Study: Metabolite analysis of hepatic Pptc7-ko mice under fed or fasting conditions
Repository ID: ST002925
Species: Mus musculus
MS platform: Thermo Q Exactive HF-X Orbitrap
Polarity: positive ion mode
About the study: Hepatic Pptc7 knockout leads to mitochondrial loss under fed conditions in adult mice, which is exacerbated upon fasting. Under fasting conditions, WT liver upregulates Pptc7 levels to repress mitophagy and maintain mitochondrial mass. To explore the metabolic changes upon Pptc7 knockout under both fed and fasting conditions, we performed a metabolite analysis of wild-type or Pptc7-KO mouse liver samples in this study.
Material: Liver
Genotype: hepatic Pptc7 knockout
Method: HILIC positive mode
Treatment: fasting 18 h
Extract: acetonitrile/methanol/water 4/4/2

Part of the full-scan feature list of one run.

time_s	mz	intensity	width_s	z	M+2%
595	950.290	1.1e6	3	1	12
595	111.056	6.7e5	10	-	-
595	974.290	5.6e5	3	1	-
595	230.248	4.6e5	29	-	-
595	130.159	3.2e5	39	-	-
595	288.290	3.0e5	34	-	-
596	124.087	7.3e5	11	-	-
596	116.107	4.9e5	19	-	-
596	90.092	4.3e5	21	-	-
596	69.045	3.0e5	14	-	-
596	120.081	2.6e5	26	-	-
596	104.176	2.7e5	5	-	-
597	186.112	1.2e6	6	1	-
597	948.274	6.4e5	3	1	-
598	241.029	1.5e6	7	1	-
598	381.086	1.4e6	3	1	-
598	247.058	9.4e5	5	-	-
598	414.249	8.4e5	4	1	-
598	302.142	7.9e5	3	1	-
598	768.532	5.8e5	9	1	17
598	360.238	5.5e5	7	1	-
598	406.132	3.0e5	4	-	-
598	403.068	3.0e5	3	-	-
598	255.145	2.6e5	5	-	-
598	132.077	2.9e6	3	1	-
598	808.146	1.4e6	4	1	8
598	315.109	6.1e5	3	1	-
598	174.087	5.0e5	4	-	-
598	84.081	4.5e5	4	-	-
598	120.048	4.1e5	18	-	-
598	298.126	3.3e5	3	-	-
598	164.092	3.3e5	3	-	-
598	296.110	2.9e5	3	-	-
598	202.107	2.4e5	3	-	-
599	136.062	2.5e6	12	1	42
599	70.066	8.2e5	6	-	-
599	114.067	6.9e5	24	-	-
599	830.128	5.3e5	4	1	-
599	100.076	4.9e5	5	-	-
599	117.066	4.9e5	3	-	-
599	126.092	2.4e5	4	-	-
599	588.110	2.4e5	4	-	-
600	143.082	2.8e6	6	1	-
600	211.105	8.7e5	5	1	-
600	922.258	5.4e5	3	1	14
600	220.118	3.4e5	6	-	-
600	364.117	2.9e5	5	-	-
600	100.087	6.0e5	33	-	-
600	183.043	4.6e5	4	-	-
600	101.071	3.9e5	32	-	-
601	232.154	5.0e5	8	1	-
601	248.186	4.9e5	6	-	-
602	368.094	7.3e5	6	-	-
602	106.157	2.8e5	3	-	-
602	147.047	2.5e6	6	-	-
602	305.047	3.7e5	4	-	-
602	129.102	3.5e5	33	-	-
602	111.092	3.0e5	42	-	-
603	190.119	2.1e6	5	1	-
603	102.092	1.5e6	6	1	-
603	124.087	7.3e5	2	-	-
603	139.123	2.8e5	48	-	-
604	144.065	4.9e5	4	-	-
604	204.311	1.7e6	4	-	-
604	134.081	1.6e6	4	-	-
604	127.050	1.5e6	3	-	-
604	246.022	8.8e5	5	-	-
604	234.077	8.4e5	3	-	-
604	189.031	7.1e5	9	-	-
604	648.062	6.8e5	8	-	-
604	147.022	6.1e5	4	-	-
604	254.100	5.9e5	2	-	-
604	163.978	4.5e5	8	-	-
604	476.229	4.4e5	2	-	-
604	191.102	4.2e5	7	-	-
604	290.159	4.0e5	4	-	-
604	400.029	3.7e5	3	-	-
604	330.010	3.6e5	8	-	-
604	270.010	3.6e5	4	-	-
604	214.107	3.4e5	4	-	-
604	162.076	2.9e5	11	-	-
604	807.571	2.5e5	4	-	-
605	773.077	2.7e6	7	1	30
605	125.930	2.0e6	4	-	-
605	126.113	2.0e6	4	-	-
605	203.933	1.6e6	4	-	-
605	302.087	9.8e5	3	-	-
605	203.411	6.6e5	2	-	-
605	232.118	4.2e5	4	-	-
605	230.044	2.8e5	2	-	-
606	398.033	2.7e6	8	-	-
606	525.044	7.0e5	6	-	-
606	273.018	4.9e5	7	-	-
606	354.078	4.6e5	2	-	-
606	699.579	3.7e5	5	-	-
606	395.025	2.9e5	5	-	-
607	524.050	3.9e5	7	-	-
607	413.997	3.4e5	8	-	-
607	698.100	2.8e5	2	-	-
607	813.603	1.2e6	4	1	-
